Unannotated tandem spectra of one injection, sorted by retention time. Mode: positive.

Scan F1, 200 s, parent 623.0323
BEGIN PEAKS
623.033,1.00
540.006,0.80
477.989,0.29
558.019,0.25
393.967,0.18
475.992,0.14
415.973,0.13
541.008,0.12
455.988,0.11
331.953,0.08
413.975,0.08
335.147,0.08
478.989,0.05
351.961,0.05
291.937,0.04
289.942,0.04
323.147,0.04
353.954,0.04
END PEAKS

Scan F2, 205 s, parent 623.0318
BEGIN PEAKS
623.033,1.00
540.007,0.83
558.016,0.34
477.989,0.28
455.986,0.23
475.994,0.21
393.970,0.20
415.974,0.13
331.953,0.10
541.008,0.09
413.974,0.09
603.391,0.08
289.943,0.08
585.378,0.07
189.165,0.06
323.146,0.05
457.982,0.05
290.927,0.05
END PEAKS

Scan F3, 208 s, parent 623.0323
BEGIN PEAKS
623.032,1.00
540.007,0.84
558.017,0.32
477.990,0.31
393.971,0.18
475.994,0.15
455.987,0.14
541.007,0.13
413.978,0.11
415.973,0.09
351.960,0.08
289.944,0.07
331.952,0.07
457.984,0.06
323.144,0.04
395.963,0.04
391.974,0.04
END PEAKS

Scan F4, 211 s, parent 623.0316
BEGIN PEAKS
623.031,1.00
134.096,0.92
540.006,0.70
477.990,0.30
558.018,0.24
455.987,0.20
475.995,0.19
323.139,0.18
393.972,0.17
413.976,0.12
331.955,0.10
381.188,0.09
541.013,0.08
415.972,0.08
367.212,0.07
351.960,0.07
304.140,0.06
135.101,0.05
END PEAKS

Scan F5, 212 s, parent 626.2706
BEGIN PEAKS
134.096,1.00
623.032,0.26
323.140,0.18
624.030,0.09
135.100,0.09
162.054,0.08
367.211,0.08
304.140,0.07
324.142,0.05
END PEAKS

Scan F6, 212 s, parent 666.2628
BEGIN PEAKS
666.265,1.00
460.184,0.28
367.210,0.11
461.190,0.08
345.121,0.08
323.146,0.06
202.048,0.05
363.128,0.05
381.187,0.03
309.204,0.03
343.168,0.02
301.134,0.02
321.131,0.02
325.129,0.02
325.164,0.02
346.126,0.02
237.108,0.02
462.183,0.02
END PEAKS

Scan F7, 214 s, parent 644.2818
BEGIN PEAKS
134.096,1.00
323.140,0.23
135.099,0.11
162.054,0.07
324.142,0.05
322.149,0.04
END PEAKS

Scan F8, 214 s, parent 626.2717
BEGIN PEAKS
134.096,1.00
623.031,0.25
323.140,0.16
304.139,0.11
624.038,0.09
135.099,0.09
324.142,0.06
162.055,0.06
367.207,0.05
END PEAKS

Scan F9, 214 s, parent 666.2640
BEGIN PEAKS
666.264,1.00
460.186,0.30
461.188,0.09
345.120,0.08
363.134,0.07
202.047,0.06
209.079,0.02
365.193,0.02
367.206,0.02
134.096,0.02
462.190,0.02
346.122,0.02
323.150,0.02
364.136,0.02
325.127,0.02
299.136,0.01
237.110,0.01
353.156,0.01
END PEAKS

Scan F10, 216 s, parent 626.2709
BEGIN PEAKS
623.032,1.00
624.036,0.23
123.041,0.11
134.097,0.10
541.012,0.10
311.145,0.09
181.082,0.08
137.056,0.08
209.077,0.06
341.155,0.06
313.158,0.06
622.034,0.06
295.150,0.05
323.145,0.05
267.118,0.05
309.164,0.05
339.140,0.05
307.149,0.05
END PEAKS

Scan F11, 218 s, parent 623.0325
BEGIN PEAKS
623.033,1.00
540.005,0.70
477.989,0.32
558.016,0.25
415.973,0.18
455.989,0.15
393.967,0.13
475.993,0.12
413.976,0.10
331.955,0.09
541.006,0.07
365.194,0.05
351.962,0.05
289.939,0.04
457.986,0.04
352.947,0.04
559.027,0.04
125.992,0.04
END PEAKS

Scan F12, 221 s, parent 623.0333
BEGIN PEAKS
623.032,1.00
540.005,0.78
477.988,0.26
558.016,0.24
393.973,0.15
455.986,0.15
475.994,0.14
413.977,0.12
415.974,0.10
541.009,0.10
331.952,0.08
289.940,0.07
321.168,0.05
269.935,0.05
351.961,0.05
457.984,0.04
146.061,0.04
352.944,0.04
END PEAKS

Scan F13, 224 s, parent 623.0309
BEGIN PEAKS
623.033,1.00
540.006,0.77
477.990,0.25
558.016,0.23
393.968,0.16
475.992,0.15
415.972,0.14
331.951,0.11
413.976,0.11
455.987,0.10
209.044,0.10
541.012,0.10
351.959,0.08
293.141,0.04
323.150,0.04
295.152,0.04
352.943,0.04
291.939,0.04
END PEAKS

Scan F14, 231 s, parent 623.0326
BEGIN PEAKS
623.031,1.00
540.008,0.68
477.988,0.25
558.017,0.25
475.995,0.14
393.970,0.14
455.985,0.12
415.973,0.10
541.009,0.09
413.978,0.08
457.982,0.06
351.961,0.06
331.956,0.05
289.944,0.05
125.992,0.04
323.151,0.04
559.023,0.03
END PEAKS

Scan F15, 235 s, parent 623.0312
BEGIN PEAKS
623.030,1.00
540.007,0.91
477.988,0.28
558.017,0.24
393.970,0.18
475.994,0.16
455.990,0.15
415.971,0.13
413.976,0.11
331.956,0.08
541.006,0.07
478.994,0.07
457.988,0.05
289.945,0.05
351.960,0.05
353.955,0.04
269.934,0.04
267.120,0.04
END PEAKS

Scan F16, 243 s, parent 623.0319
BEGIN PEAKS
623.032,1.00
540.005,0.90
477.989,0.36
558.015,0.31
393.970,0.19
475.991,0.17
455.987,0.15
415.972,0.12
413.978,0.11
541.006,0.07
331.955,0.07
351.962,0.07
125.991,0.06
287.947,0.05
457.980,0.05
353.955,0.05
269.938,0.05
289.942,0.04
END PEAKS

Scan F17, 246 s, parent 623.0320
BEGIN PEAKS
623.033,1.00
540.005,0.79
477.990,0.35
558.017,0.25
475.995,0.19
393.971,0.16
455.987,0.12
413.975,0.12
415.970,0.11
351.961,0.09
541.007,0.08
331.952,0.07
289.946,0.05
290.926,0.05
123.040,0.04
457.980,0.04
323.049,0.04
323.142,0.04
END PEAKS

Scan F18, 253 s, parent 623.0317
BEGIN PEAKS
623.032,1.00
540.006,0.87
558.015,0.30
477.989,0.26
475.992,0.19
393.969,0.16
455.987,0.14
413.976,0.12
351.962,0.10
331.953,0.09
415.973,0.09
289.944,0.07
541.006,0.07
559.018,0.05
353.953,0.05
457.983,0.04
309.952,0.04
478.989,0.04
END PEAKS

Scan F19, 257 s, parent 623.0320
BEGIN PEAKS
623.032,1.00
540.005,0.75
477.989,0.25
475.991,0.21
558.014,0.20
455.988,0.17
393.972,0.17
541.012,0.11
415.973,0.11
413.977,0.11
331.951,0.06
290.932,0.05
316.285,0.05
351.961,0.05
478.993,0.04
457.988,0.04
559.018,0.04
237.113,0.04
END PEAKS

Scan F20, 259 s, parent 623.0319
BEGIN PEAKS
623.033,1.00
540.006,0.81
558.015,0.36
477.988,0.29
393.969,0.18
475.992,0.18
455.988,0.15
541.011,0.13
415.970,0.13
413.977,0.13
277.217,0.11
331.957,0.11
289.944,0.08
457.983,0.06
269.935,0.06
97.065,0.05
353.952,0.05
99.044,0.05
END PEAKS

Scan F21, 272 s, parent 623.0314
BEGIN PEAKS
623.033,1.00
540.005,0.78
477.988,0.30
558.017,0.26
437.193,0.24
475.993,0.18
393.971,0.17
455.987,0.15
541.009,0.11
413.978,0.10
331.954,0.10
457.984,0.09
415.973,0.07
289.944,0.06
351.960,0.06
478.991,0.05
311.946,0.05
123.080,0.04
END PEAKS

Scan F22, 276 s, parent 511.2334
BEGIN PEAKS
255.076,1.00
227.081,0.84
310.118,0.60
352.130,0.59
240.102,0.50
199.088,0.49
191.057,0.47
200.069,0.39
201.076,0.34
338.115,0.30
213.067,0.29
259.071,0.27
267.115,0.25
158.059,0.24
295.110,0.23
313.116,0.21
241.060,0.21
353.133,0.19
END PEAKS

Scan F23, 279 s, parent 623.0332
BEGIN PEAKS
623.032,1.00
540.007,0.91
477.989,0.37
558.015,0.29
455.986,0.18
393.970,0.17
475.996,0.16
415.969,0.15
541.009,0.13
331.952,0.11
209.079,0.10
413.975,0.09
351.962,0.09
457.977,0.05
395.963,0.05
123.081,0.05
559.021,0.04
287.945,0.04
END PEAKS

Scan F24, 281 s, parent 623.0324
BEGIN PEAKS
623.032,1.00
540.006,0.90
477.989,0.37
558.020,0.29
393.969,0.21
475.993,0.18
455.989,0.15
331.953,0.11
415.973,0.11
541.007,0.10
457.980,0.08
123.041,0.07
413.973,0.07
351.958,0.06
269.934,0.05
333.948,0.05
123.079,0.05
559.019,0.04
END PEAKS

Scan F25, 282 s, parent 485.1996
BEGIN PEAKS
165.054,1.00
243.102,0.94
244.105,0.19
166.058,0.11
131.048,0.10
215.106,0.10
183.079,0.06
105.032,0.06
155.085,0.05
END PEAKS

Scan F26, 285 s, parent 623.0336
BEGIN PEAKS
623.031,1.00
540.006,0.90
477.989,0.27
558.017,0.23
393.970,0.22
455.990,0.17
415.973,0.15
475.996,0.11
413.981,0.11
541.004,0.10
331.959,0.07
269.938,0.06
237.113,0.06
395.969,0.05
311.147,0.05
295.150,0.05
123.040,0.05
351.957,0.04
END PEAKS

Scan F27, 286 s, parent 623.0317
BEGIN PEAKS
623.032,1.00
540.006,0.76
558.017,0.24
477.989,0.22
393.972,0.14
475.994,0.12
455.987,0.10
541.009,0.10
413.975,0.08
331.953,0.08
415.975,0.07
295.116,0.06
123.080,0.05
123.042,0.05
351.961,0.05
457.982,0.05
267.117,0.04
289.943,0.04
END PEAKS

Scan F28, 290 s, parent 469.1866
BEGIN PEAKS
209.044,1.00
163.038,0.36
313.070,0.24
210.045,0.16
236.150,0.11
209.078,0.10
123.079,0.09
287.131,0.08
181.049,0.08
195.098,0.08
223.095,0.07
137.058,0.07
183.066,0.07
151.038,0.06
153.092,0.06
164.041,0.06
97.063,0.05
109.064,0.05
END PEAKS

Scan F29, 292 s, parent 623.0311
BEGIN PEAKS
623.033,1.00
540.007,0.76
477.991,0.31
558.018,0.25
393.973,0.17
475.994,0.15
455.988,0.14
541.011,0.11
415.972,0.10
331.953,0.09
413.976,0.08
457.985,0.07
287.948,0.06
123.079,0.06
478.988,0.06
289.941,0.05
373.963,0.05
351.962,0.05
END PEAKS

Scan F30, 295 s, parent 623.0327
BEGIN PEAKS
623.032,1.00
540.005,0.87
477.989,0.36
475.994,0.23
558.016,0.23
455.988,0.18
393.970,0.17
413.978,0.14
541.010,0.13
415.971,0.10
331.953,0.08
123.042,0.06
123.079,0.06
353.954,0.05
351.956,0.05
289.941,0.04
457.984,0.04
97.067,0.04
END PEAKS

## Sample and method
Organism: Sarocladium implicatum
Acquired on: impact HD
Preparation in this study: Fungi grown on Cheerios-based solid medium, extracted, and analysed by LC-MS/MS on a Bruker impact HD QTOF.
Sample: medium: Cheerios-based medium; material: fungal culture extract
Study: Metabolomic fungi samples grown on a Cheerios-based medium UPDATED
